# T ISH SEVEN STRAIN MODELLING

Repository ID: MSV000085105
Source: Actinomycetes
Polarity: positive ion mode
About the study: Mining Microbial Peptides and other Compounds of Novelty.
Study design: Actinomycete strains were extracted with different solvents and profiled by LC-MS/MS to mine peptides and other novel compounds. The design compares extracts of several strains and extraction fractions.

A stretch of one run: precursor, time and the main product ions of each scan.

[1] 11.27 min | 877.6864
        Peak           mz           RA
           1      310.278          999
           2      309.257          965
           3      604.987          482
           4      309.317          476
           5      587.370          476
           6      233.201          449
           7      310.243          442
           8      584.053          442
           9      141.069          435
          10      541.082          428
          11      158.984          421
          12      310.320          415
          13      283.252          408
          14      133.970          387
          15      443.293          387
          16      301.085          374
          17      874.702          374
          18      230.969          360

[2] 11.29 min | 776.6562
        Peak           mz           RA
           1      283.265          999
           2      284.273          160
           3      311.297           51
           4      312.290           42
           5      284.309           38
           6      774.660           29
           7      285.281           28
           8      123.123           23
           9      285.243           23
          10      171.002           23
          11      158.968           21
          12      643.547           19
          13      327.270           19
          14      145.102           18
          15      147.006           18
          16      492.293           17
          17      301.212           17
          18      235.069           17

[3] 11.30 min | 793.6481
        Peak           mz           RA
           1      793.651          999
           2      221.098           60
           3      225.029           57
           4      789.567           51
           5      167.054           50
           6      255.029           41
           7      312.295           40
           8      690.082           40
           9       95.079           39
          10      355.122           38
          11      147.063           33
          12      367.200           33
          13      738.642           33
          14      239.121           31
          15      359.048           31
          16      226.048           31
          17      313.293           30
          18      359.163           30

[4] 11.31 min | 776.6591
        Peak           mz           RA
           1      283.266          999
           2      284.271          249
           3      255.240           62
           4      311.298           49
           5      312.308           20
           6      299.070           15
           7      507.300           15
           8      245.059           14
           9      115.947           13
          10      599.491           12
          11      285.277           12
          12      191.100           11
          13      774.613           11
          14      353.084           11
          15      774.712           10
          16      241.045           10
          17      313.936           10
          18      381.226           10

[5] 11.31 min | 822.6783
        Peak           mz           RA
           1      343.333          999
           2      259.091          925
           3      323.081          876
           4      819.706          876
           5      312.293          802
           6      283.255          703
           7      740.067          679
           8      311.289          666
           9      149.134          654
          10      203.029          641
          11      228.054          641
          12      260.908          641
          13      481.226          641
          14      333.001          617
          15      162.061          604
          16      413.993          604
          17      781.155          580
          18      423.236          555

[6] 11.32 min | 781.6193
        Peak           mz           RA
           1      781.614          999
           2      284.264           19
           3      283.258           15

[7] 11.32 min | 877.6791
        Peak           mz           RA
           1      877.681          999
           2      309.286           27
           3      310.282           16
           4      708.553            6
           5      585.500            6
           6      181.125            5

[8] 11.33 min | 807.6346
        Peak           mz           RA
           1      807.639          999
           2      283.265           30
           3      284.267           13
           4      309.279           10
           5      310.283           10
           6      804.679            9
           7      120.987            6
           8      311.282            5

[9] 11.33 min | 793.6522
        Peak           mz           RA
           1      793.664          999
           2      311.304           14
           3      312.304           12
           4      314.316            9
           5      517.472            9
           6      113.067            9
           7      293.983            7
           8      295.107            7
           9      149.052            7
          10      176.063            7
          11      277.195            7
          12      365.282            7
          13      385.056            6
          14      213.068            6
          15      147.070            6
          16      313.316            6
          17      727.023            6
          18      225.040            6

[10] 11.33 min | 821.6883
        Peak           mz           RA
           1      821.698          999
           2      819.689          114
           3      158.962          111
           4      819.774           98
           5      311.299           97
           6      306.911           85
           7      779.002           77
           8      238.149           73
           9      134.023           64
          10      312.298           62
          11      184.971           59
          12      222.960           56
          13      682.981           56
          14      375.178           55
          15      312.329           53
          16      226.963           51
          17      283.284           49
          18      343.001           49

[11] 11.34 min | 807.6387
        Peak           mz           RA
           1      807.633          999
           2      283.258           24
           3      284.268           11
           4      310.281           10
           5      311.351            8
           6      284.238            8
           7       95.079            7
           8      310.318            7
           9      470.087            7
          10      311.286            7
          11      209.017            7
          12      525.374            7
          13      196.989            6
          14      312.337            6
          15      351.188            6
          16      309.264            6
          17      384.022            5
          18      453.456            5

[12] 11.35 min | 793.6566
        Peak           mz           RA
           1      793.648          999
           2      312.286           23
           3      312.307           22
           4      311.333           17
           5      311.271           16
           6      176.071           12
           7      239.068           10
           8      362.011            9
           9      239.094            9
          10      324.000            8
          11      226.976            8
          12      249.109            8
          13      226.141            8
          14      313.336            8
          15      792.023            8
          16      226.034            7
          17      147.080            7
          18      369.063            7

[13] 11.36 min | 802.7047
        Peak           mz           RA
           1      283.257          999
           2      283.286          977
           3      309.308          885
           4      309.273          844
           5      310.274          479
           6      284.285          230
           7      310.314          220
           8      284.255          100
           9      285.245           83
          10      283.739           75
          11      176.052           65
          12      191.195           65
          13      309.119           60
          14      135.015           59
          15      195.141           58
          16      311.271           57
          17      213.010           56
          18      622.503           56

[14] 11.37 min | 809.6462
        Peak           mz           RA
           1      807.713          999
           2      807.593          953
           3      807.464           11

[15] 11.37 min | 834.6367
        Peak           mz           RA
           1      834.635          999
           2      283.268          196
           3      309.264          119
           4      191.007           73
           5      446.525           73
           6      523.060           73
           7      222.995           72
           8      439.127           72
           9      309.295           70
          10      457.215           70
          11      240.941           67
          12      577.365           59
          13      733.056           59
          14      333.286           58
          15      832.951           58
          16      787.687           57
          17      165.073           56
          18      275.077           56

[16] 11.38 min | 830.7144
        Peak           mz           RA
           1      309.275          999
           2      309.310          924
           3      310.275          317
           4      283.279          268
           5      310.313          171
           6      283.250          118
           7      191.031          106
           8      433.019          104
           9      676.979          101
          10      284.302          100
          11      416.051           97
          12      176.076           95
          13      215.038           89
          14      283.168           86
          15      678.596           82
          16      629.003           80
          17      522.243           77
          18      827.323           70

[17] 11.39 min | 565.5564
        Peak           mz           RA
           1      310.310          999
           2      282.280          709
           3      311.296          215
           4      309.330          202
           5      311.341          191
           6      327.345          183
           7      281.293          172
           8      283.288          100
           9      299.307           93
          10      299.338           90
          11      300.303           90
          12      309.368           81
          13      133.992           69
          14      321.237           62
          15      327.309           62
          16      284.282           59
          17       97.112           56
          18      130.953           56

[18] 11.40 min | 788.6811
        Peak           mz           RA
           1      311.297          999
           2      312.303          348
           3      239.100           36
           4      283.253           34
           5      133.989           33
           6      588.542           27
           7      313.295           23
           8      356.332           23
           9      643.899           18
          10      339.335           18
          11      284.297           17
          12      309.294           17
          13      786.951           17
          14      389.152           16
          15      238.164           15
          16      464.342           15
          17      505.410           15
          18      240.101           15

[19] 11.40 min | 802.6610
        Peak           mz           RA
           1      283.267          999
           2      309.287          844
           3      284.271          302
           4      310.295          244
           5      353.314          134
           6      155.110          114
           7      356.092          114
           8      217.001          107
           9      321.042           95
          10      282.294           93
          11      178.997           92
          12      444.001           92
          13      367.210           89
          14      450.154           89
          15      443.042           87
          16      281.257           83
          17      292.278           80
          18      434.991           80

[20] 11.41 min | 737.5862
        Peak           mz           RA
           1      737.591          999
           2      284.267            5

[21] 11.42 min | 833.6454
        Peak           mz           RA
           1      833.652          999
           2      309.285           15
           3      310.290           11
           4      311.282            7

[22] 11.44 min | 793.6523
        Peak           mz           RA
           1      793.648          999
           2      311.288            7
           3      789.616            5

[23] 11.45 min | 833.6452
        Peak           mz           RA
           1      833.644          999
           2      309.280           52
           3      195.137           14
           4      310.284           13
           5      250.073           11
           6      792.000           11
           7      311.306           11
           8      643.390           11
           9      309.251           11
          10      175.130           10
          11      283.259           10
          12      162.055           10
          13      553.403           10
          14      331.204           10
          15      309.115            9
          16      200.949            9
          17      366.165            9
          18      445.270            9

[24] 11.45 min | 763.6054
        Peak           mz           RA
           1      763.603          999
           2      283.262           10
           3      761.589            5

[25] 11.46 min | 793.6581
        Peak           mz           RA
           1      793.647          999
           2      790.628           14
           3      789.614           12
           4      791.630            8
           5      311.292            8
           6      312.295            7

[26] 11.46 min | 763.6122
        Peak           mz           RA
           1      283.259          999
           2      309.285          789

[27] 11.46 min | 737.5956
        Peak           mz           RA
           1      737.587          999
           2      283.259           16
           3      176.070            8
           4      309.284            7
           5      587.547            7
           6      283.085            6
           7      375.193            6
           8      603.448            6
           9      285.283            6
          10      735.654            6
          11      379.032            6
          12      476.236            5
          13      735.569            5

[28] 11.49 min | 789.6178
        Peak           mz           RA
           1      789.629          999
           2      311.296          265
           3      312.304           86
           4      310.290           27
           5      309.283           24
           6      284.271           12
           7      587.559           11
           8      787.678           10
           9      239.107           10
          10      339.337            9
          11      313.314            7
          12      720.582            7
          13      433.158            6
          14      169.049            6
          15      209.170            6
          16      283.274            6
          17      176.076            6
          18      572.920            6

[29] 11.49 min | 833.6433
        Peak           mz           RA
           1      833.652          999
           2      283.257           38
           3      311.284           36
           4      551.417           35
           5      317.209           32
           6      489.284           32
           7      369.074           29
           8      514.916           29
           9      214.155           29
          10      269.009           29
          11      437.187           27
          12      524.277           27
          13      217.046           26
          14      175.037           26
          15      310.284           26
          16      366.002           26
          17      770.078           25
          18      259.023           25

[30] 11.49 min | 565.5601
        Peak           mz           RA
           1      282.280          999
           2      310.312          989
           3      283.279          246
           4      309.329          166
           5      281.298          149
           6      311.316          110
           7      282.325          105
           8      300.310           98
           9      327.346           95
          10      311.348           90
          11      312.323           61
          12      309.297           60
          13      187.992           58
          14      284.284           58
          15      204.063           56
          16      215.059           48
          17      283.310           48
          18      148.977           47
